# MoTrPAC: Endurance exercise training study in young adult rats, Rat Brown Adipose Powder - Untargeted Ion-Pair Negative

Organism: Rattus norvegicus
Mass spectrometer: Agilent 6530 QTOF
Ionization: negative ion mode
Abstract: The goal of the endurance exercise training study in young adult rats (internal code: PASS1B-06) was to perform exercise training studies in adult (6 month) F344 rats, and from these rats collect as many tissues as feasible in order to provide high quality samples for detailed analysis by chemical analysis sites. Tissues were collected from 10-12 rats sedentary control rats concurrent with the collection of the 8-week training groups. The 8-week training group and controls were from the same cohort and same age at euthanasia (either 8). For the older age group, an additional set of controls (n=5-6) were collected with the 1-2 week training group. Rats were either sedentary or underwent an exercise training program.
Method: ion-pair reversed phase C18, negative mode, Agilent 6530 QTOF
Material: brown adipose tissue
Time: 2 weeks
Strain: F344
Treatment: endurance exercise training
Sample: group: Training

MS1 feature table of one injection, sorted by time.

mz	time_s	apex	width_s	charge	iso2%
1061.560	483	2.5e3	4	2	-
384.006	484	1.2e4	6	1	-
1117.040	484	8.6e3	5	1	30
1110.070	484	6.4e3	5	-	-
748.027	484	5.9e3	4	-	-
810.984	484	5.4e3	6	1	-
461.944	484	4.3e3	5	-	-
1111.048	484	3.9e3	5	1	-
1132.049	484	3.2e3	5	-	-
754.009	484	2.9e3	5	-	-
832.971	484	2.9e3	6	-	-
980.950	484	2.8e3	6	1	-
466.003	484	2.5e3	6	1	-
1080.566	484	2.4e3	5	-	-
817.000	485	8.7e3	6	-	-
832.009	485	5.0e3	6	-	-
825.992	485	2.8e3	5	-	-
299.006	488	5.7e3	23	-	-
234.976	488	4.2e3	22	-	-
381.009	488	4.1e3	23	-	-
532.005	488	2.4e3	9	-	-
219.977	489	6.4e3	23	-	-
214.181	489	5.9e3	16	-	-
983.994	490	4.4e3	54	-	-
222.952	490	3.9e3	23	-	-
463.010	492	3.1e3	17	1	-
336.016	493	2.9e3	7	-	-
243.899	493	2.8e3	22	-	-
237.951	493	2.4e3	21	-	-
141.017	494	4.9e3	23	1	-
301.980	494	3.1e3	23	-	-
217.003	495	1.2e4	23	-	-
225.927	495	4.9e3	22	-	-
306.051	495	3.5e3	5	-	-
143.991	497	4.9e3	23	-	-
161.913	497	4.6e3	21	-	-
349.044	498	2.9e3	7	-	-
124.984	500	2.5e3	24	-	-
296.082	501	2.4e3	7	-	-
134.047	502	4.4e3	5	-	-
356.104	502	3.6e3	5	-	-
383.984	502	3.6e3	23	-	-
434.071	503	3.7e3	6	-	-
354.134	505	4.2e3	6	-	-
116.929	506	3.5e3	12	-	-
420.043	508	5.2e3	5	-	-
273.997	508	3.0e3	4	-	-
231.943	508	2.5e3	12	-	-
321.049	509	5.9e3	6	1	-
682.128	510	1.2e4	5	-	-
680.113	510	8.3e3	4	-	-
509.994	511	6.1e3	15	-	-
668.112	511	5.8e3	4	-	-
461.997	511	5.5e3	11	-	-
1027.176	511	5.4e3	4	1	-
450.041	511	5.3e3	13	-	-
1029.191	511	4.9e3	4	-	-
504.045	512	9.2e3	11	-	-
791.088	512	8.1e3	10	1	-
1073.155	512	5.1e3	9	1	-
707.136	512	4.6e3	6	-	-
1070.150	512	4.6e3	9	2	-
885.625	512	4.5e3	8	2	-
1081.140	512	3.5e3	9	1	-
628.090	512	3.0e3	5	1	-
1097.105	512	2.5e3	9	-	-
59.959	513	1.1e4	5	-	-
78.960	513	1.1e4	7	-	-
1055.201	513	1.0e4	7	-	-
1062.666	513	9.3e3	8	1	-
211.002	513	5.5e3	12	-	-
59.880	513	5.2e3	5	-	-
60.038	513	4.9e3	5	-	-
60.117	513	4.8e3	5	-	-
61.062	513	4.7e3	5	-	-
59.802	513	4.3e3	5	-	-
60.010	513	4.2e3	5	-	-
61.115	513	4.1e3	5	-	-
80.564	513	4.1e3	5	-	-
737.082	513	4.1e3	11	1	-
61.168	513	4.1e3	5	-	-
79.266	513	3.8e3	5	-	-
79.209	513	3.8e3	5	-	-
60.065	513	3.7e3	4	-	-
79.328	513	3.7e3	4	-	-
89.744	513	3.6e3	5	-	-
62.226	513	3.2e3	4	-	-
61.221	513	3.1e3	5	-	-
62.333	513	3.1e3	5	-	-
102.237	513	3.0e3	5	-	-
62.281	513	2.9e3	5	-	-
103.612	513	2.9e3	6	-	-
61.776	513	2.7e3	6	-	-
89.837	513	2.7e3	5	-	-
80.624	513	2.7e3	5	-	-
666.108	513	2.6e3	7	-	-
360.073	513	2.6e3	8	-	-
102.107	513	2.5e3	5	-	-
61.855	513	2.5e3	6	-	-
749.039	513	2.4e3	9	-	-
